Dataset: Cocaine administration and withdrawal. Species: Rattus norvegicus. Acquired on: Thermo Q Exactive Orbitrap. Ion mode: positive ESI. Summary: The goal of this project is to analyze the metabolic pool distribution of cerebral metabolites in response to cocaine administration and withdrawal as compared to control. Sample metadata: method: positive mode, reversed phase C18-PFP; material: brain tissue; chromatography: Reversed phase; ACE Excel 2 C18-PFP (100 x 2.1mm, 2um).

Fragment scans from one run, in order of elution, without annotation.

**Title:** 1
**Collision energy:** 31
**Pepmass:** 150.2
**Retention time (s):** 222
mz;int
131.1;100
132.1;94
150.2;22
122.1;17
133.2;15
130.1;9
123.1;7
107.0;3

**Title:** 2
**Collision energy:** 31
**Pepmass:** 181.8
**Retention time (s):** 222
mz;int
134.1;100
133.2;49
135.1;43
149.0;8
163.1;4
136.2;4
164.1;4
150.0;3
162.0;3

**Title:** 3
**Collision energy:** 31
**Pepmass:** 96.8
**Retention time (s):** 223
mz;int
79.2;100
55.2;84
69.2;83
67.1;12

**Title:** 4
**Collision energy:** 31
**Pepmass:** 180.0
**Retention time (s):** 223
mz;int
163.1;100
161.1;51
133.1;28
134.1;21
162.2;13
121.2;11
119.1;7
132.1;6
151.1;5
135.2;4
152.1;4
59.2;3
146.9;2

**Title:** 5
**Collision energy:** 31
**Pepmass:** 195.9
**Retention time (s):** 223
mz;int
164.0;100
179.2;13
163.3;9
178.1;8
177.1;5
167.1;2
151.0;2

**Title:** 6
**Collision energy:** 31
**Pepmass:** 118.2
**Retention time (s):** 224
mz;int
72.1;100

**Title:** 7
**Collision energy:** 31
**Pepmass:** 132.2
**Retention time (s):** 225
mz;int
86.1;100

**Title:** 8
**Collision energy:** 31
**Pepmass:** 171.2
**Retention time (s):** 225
mz;int
89.1;100
72.1;12
152.2;8
153.1;7
124.1;2

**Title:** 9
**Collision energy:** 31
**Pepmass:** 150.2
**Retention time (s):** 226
mz;int
132.1;100
123.2;85
131.0;83
150.2;27
133.1;26
122.1;23
121.1;22
130.0;17
107.2;6
104.1;3
148.2;2

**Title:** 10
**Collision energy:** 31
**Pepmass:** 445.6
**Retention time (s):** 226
mz;int
428.4;100
436.7;78
251.8;7
295.6;6
273.6;5
392.8;4
317.6;4
229.6;3
414.7;3
339.7;2
221.2;2

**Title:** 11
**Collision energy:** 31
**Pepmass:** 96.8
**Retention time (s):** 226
mz;int
69.1;100
79.1;59
55.2;43
68.1;10
67.3;4
97.2;4

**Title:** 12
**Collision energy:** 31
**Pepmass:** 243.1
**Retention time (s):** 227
mz;int
172.1;100
200.1;76
198.1;73
225.9;32
216.1;17
243.1;14
173.1;12
199.2;11
201.1;9
227.1;5
217.1;2

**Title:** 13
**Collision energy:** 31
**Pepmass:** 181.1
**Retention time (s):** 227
mz;int
134.1;100
133.2;65
149.0;27
135.1;24
163.1;5
162.0;4
132.3;4
160.9;2

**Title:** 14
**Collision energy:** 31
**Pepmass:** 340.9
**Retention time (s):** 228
mz;int
171.1;100
310.2;9
156.1;6
311.2;3
323.2;3
127.2;3
298.0;2
322.2;2

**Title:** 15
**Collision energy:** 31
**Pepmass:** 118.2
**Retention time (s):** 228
mz;int
72.1;100

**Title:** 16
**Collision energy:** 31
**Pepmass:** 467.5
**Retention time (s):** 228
mz;int
450.3;100
458.7;42
273.6;12
251.6;9
295.4;7
229.6;5
317.4;5
414.7;5
436.7;4
221.1;4
449.6;4
207.5;2
177.1;2
459.3;2
405.5;2

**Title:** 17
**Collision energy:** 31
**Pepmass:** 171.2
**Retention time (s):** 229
mz;int
89.1;100
72.2;13
153.1;4
152.1;2

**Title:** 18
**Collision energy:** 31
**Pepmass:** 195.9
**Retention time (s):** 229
mz;int
163.9;100
178.1;5
177.1;3
151.0;2

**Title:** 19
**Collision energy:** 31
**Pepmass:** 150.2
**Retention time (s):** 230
mz;int
123.2;100
132.1;78
131.1;61
121.0;35
133.1;25
122.1;21
150.2;13
107.2;7
130.1;6
104.1;4
119.8;3
109.2;2
148.7;2

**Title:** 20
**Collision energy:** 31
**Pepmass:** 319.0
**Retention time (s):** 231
mz;int
300.2;100
272.3;34
301.2;21
167.2;17
273.1;12
299.3;12
286.2;9
288.2;8
271.2;8
290.3;8
287.1;7
151.2;5
274.3;5
150.2;5
149.3;4
263.2;4
275.2;4
168.2;4
188.2;4
269.6;3
276.3;3
302.3;3
180.0;3
291.1;3
262.1;3
221.1;3
212.3;3
241.6;3

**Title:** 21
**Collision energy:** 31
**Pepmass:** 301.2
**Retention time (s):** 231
mz;int
134.2;100
133.1;45
271.2;8

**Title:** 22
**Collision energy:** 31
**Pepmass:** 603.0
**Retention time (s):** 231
mz;int
302.1;100
301.3;41
303.3;39
584.3;22
304.2;18
435.3;17
585.0;16
434.3;14
329.2;14
453.7;11
588.9;11
555.8;10
330.4;8
328.0;8
556.6;8
454.4;7
332.2;7
325.2;7
331.4;6
558.0;6
542.1;6
469.2;6
432.6;6
466.2;6
551.4;5
465.3;5
529.0;5
272.4;5

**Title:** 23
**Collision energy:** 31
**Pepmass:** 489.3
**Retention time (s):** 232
mz;int
472.3;100
251.7;12
273.4;12
480.7;11
458.9;9
295.5;8
229.7;8
436.7;5
317.5;5
265.0;4
221.1;4
243.1;4
207.6;3
177.1;3
339.4;3
427.5;3
199.2;2

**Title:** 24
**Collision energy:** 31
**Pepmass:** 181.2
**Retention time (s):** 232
mz;int
134.1;100
133.2;63
149.0;20
135.1;20
163.1;5
132.3;4
162.0;4

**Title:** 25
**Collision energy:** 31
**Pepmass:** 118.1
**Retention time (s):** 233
mz;int
72.1;100

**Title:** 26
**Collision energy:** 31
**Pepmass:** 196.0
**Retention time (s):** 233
mz;int
164.0;100
150.1;74
163.3;23
149.1;7
178.1;3
177.1;3

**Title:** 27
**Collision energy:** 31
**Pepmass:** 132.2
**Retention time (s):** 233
mz;int
86.2;100

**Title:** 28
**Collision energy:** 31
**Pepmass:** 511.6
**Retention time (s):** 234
mz;int
494.3;100
502.7;19
251.8;14
273.7;13
295.6;12
480.9;11
229.7;10
458.7;8
221.1;7
317.6;7
273.1;4
265.1;4
339.6;4
177.1;4
243.1;4
449.5;4
251.1;3
207.6;3
405.4;3
450.3;3
353.1;3
199.1;2
361.4;2
309.1;2

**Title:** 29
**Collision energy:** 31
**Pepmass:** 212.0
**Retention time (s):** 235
mz;int
193.2;100
194.0;97
149.1;84
195.0;40
179.0;32
166.1;31
177.2;26
180.0;24
175.1;20
183.1;20
181.2;16
165.1;16
167.1;12
169.1;11
184.2;11
151.1;11
141.2;10
150.1;10
153.2;8
185.2;8
123.1;7
168.0;7
127.2;6
152.2;6
182.0;6
176.0;6
163.1;6
105.1;5

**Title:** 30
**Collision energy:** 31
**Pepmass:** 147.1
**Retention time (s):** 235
mz;int
129.0;100
128.0;85
86.1;64
101.1;31
100.1;24
85.1;23
118.2;23
115.1;14
102.0;11
130.2;9
119.2;8
87.2;7
88.2;6
103.0;5
104.1;5
116.3;4
72.2;3
105.1;3
91.2;3
114.0;3
99.1;2
110.1;2
117.4;2
89.4;2

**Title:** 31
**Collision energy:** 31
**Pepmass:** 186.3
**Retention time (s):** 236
mz;int
169.0;100
110.0;91
167.1;67
168.1;64
83.1;49
140.1;38
111.2;31
129.1;29
155.0;22
141.0;18
126.2;18
154.0;17
170.1;16
157.1;16
153.2;15
143.2;15
139.2;13
158.1;12
130.2;12
149.2;11
84.2;11
123.2;10
159.1;10
74.1;8
142.2;7
151.2;7
131.1;5
144.1;5

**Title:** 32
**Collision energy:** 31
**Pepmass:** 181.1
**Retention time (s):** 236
mz;int
134.2;100
133.2;61
149.0;39
135.1;23
163.1;8
162.1;5
132.3;5
161.0;2

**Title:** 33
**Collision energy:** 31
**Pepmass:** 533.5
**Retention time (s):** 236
mz;int
516.3;100
251.8;19
273.5;18
502.8;16
295.4;15
480.8;14
229.7;13
524.7;8
221.2;7
317.5;7
177.1;6
339.3;5
207.6;5
265.0;5
472.1;5
309.1;4
243.1;4
405.6;3
449.7;3
361.5;3
383.1;3
199.2;3
353.0;3
251.0;2

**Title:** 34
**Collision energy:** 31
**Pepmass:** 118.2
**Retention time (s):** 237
mz;int
72.1;100

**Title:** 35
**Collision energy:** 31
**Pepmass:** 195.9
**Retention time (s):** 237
mz;int
164.0;100
163.3;20
178.1;5
150.2;5
177.1;4
151.1;2

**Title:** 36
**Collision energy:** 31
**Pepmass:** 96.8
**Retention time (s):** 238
mz;int
79.1;100
69.2;91
55.1;91
67.1;8
68.2;5

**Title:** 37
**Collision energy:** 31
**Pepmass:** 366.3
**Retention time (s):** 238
mz;int
320.2;100
321.3;22
264.2;9
322.3;8
293.3;7
305.3;5
292.2;4
246.2;2

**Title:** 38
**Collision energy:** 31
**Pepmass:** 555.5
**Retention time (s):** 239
mz;int
538.3;100
251.6;24
295.7;22
524.9;21
273.8;21
229.6;21
502.8;17
537.7;13
221.1;13
317.4;10
265.0;10
177.1;9
243.2;8
339.6;8
207.5;7
273.0;5
516.4;5
353.1;5
308.9;5
449.7;5
493.6;4
361.6;4
494.4;4
199.1;4
383.5;4
427.6;4
503.4;3
480.8;3

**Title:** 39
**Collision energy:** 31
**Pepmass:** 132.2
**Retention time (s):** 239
mz;int
86.1;100
114.1;2

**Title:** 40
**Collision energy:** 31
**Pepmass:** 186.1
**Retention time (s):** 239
mz;int
167.0;100
110.1;93
88.2;85
169.1;53
168.2;46
157.0;24
139.1;19
154.0;18
140.2;15
170.1;12
153.1;11
111.1;10
123.2;10
151.1;10
149.1;8
158.1;7
126.1;7
125.2;6
143.1;6
138.1;6
83.1;4
155.0;4
159.2;3
129.1;3
141.1;3
142.1;3
127.2;3
150.2;3

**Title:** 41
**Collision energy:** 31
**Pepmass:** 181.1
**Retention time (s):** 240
mz;int
134.2;100
133.2;58
149.0;33
135.1;18
163.1;8
132.3;5
162.0;4

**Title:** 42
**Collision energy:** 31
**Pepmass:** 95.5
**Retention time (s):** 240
mz;int
67.2;100
63.1;26
68.3;15
95.4;11

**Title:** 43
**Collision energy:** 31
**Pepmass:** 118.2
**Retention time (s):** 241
mz;int
72.1;100
91.1;3

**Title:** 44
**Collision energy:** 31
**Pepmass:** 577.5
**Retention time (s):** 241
mz;int
560.4;100
251.7;30
546.9;27
524.8;25
229.5;19
273.5;18
221.1;17
559.7;16
295.6;16
177.1;11
515.8;11
265.1;9
309.1;8
243.2;8
199.0;8
317.5;7
207.6;6
339.4;6
538.3;6
353.1;6
294.9;6
274.2;6
396.9;5
471.8;5
502.7;4
282.3;4
272.8;4
494.2;4

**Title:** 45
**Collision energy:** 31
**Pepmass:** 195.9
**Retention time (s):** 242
mz;int
164.0;100
163.2;15
178.1;6
177.1;6
151.1;3
134.1;3
135.2;3
167.1;2

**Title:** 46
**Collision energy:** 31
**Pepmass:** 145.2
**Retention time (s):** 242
mz;int
85.1;100
127.1;65
99.1;7
86.1;7
101.0;6
103.1;5
126.1;3
98.1;3

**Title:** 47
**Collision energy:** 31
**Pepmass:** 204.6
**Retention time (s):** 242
mz;int
187.0;100
186.1;59
161.0;34
172.0;18
169.1;9
178.9;8
60.2;8
170.1;8
173.0;8
176.2;5
126.0;4
158.2;4
177.0;4
159.0;4
160.0;4
188.1;4
168.3;3
154.1;3
145.2;3
149.1;2
162.2;2

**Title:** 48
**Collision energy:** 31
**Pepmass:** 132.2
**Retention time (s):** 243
mz;int
86.1;100
114.1;2

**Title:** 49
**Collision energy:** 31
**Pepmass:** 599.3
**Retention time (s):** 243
mz;int
582.4;100
568.9;31
251.7;25
229.6;24
546.8;24
221.1;23
295.6;18
273.6;14
581.8;14
243.1;12
265.0;11
317.6;10
537.6;10
353.1;9
309.0;9
493.7;9
199.1;8
207.6;8
177.0;7
524.8;7
273.0;7
515.6;7
397.2;6
339.3;6
538.3;6
251.1;5
471.9;4
427.8;4

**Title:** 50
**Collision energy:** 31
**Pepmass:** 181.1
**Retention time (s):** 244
mz;int
134.1;100
133.1;61
149.1;43
135.1;26
163.1;8
132.1;4
162.0;4
161.0;2

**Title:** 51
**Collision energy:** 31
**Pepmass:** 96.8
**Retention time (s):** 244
mz;int
79.2;100
69.2;89
55.2;32
67.3;6
81.3;4
68.2;3
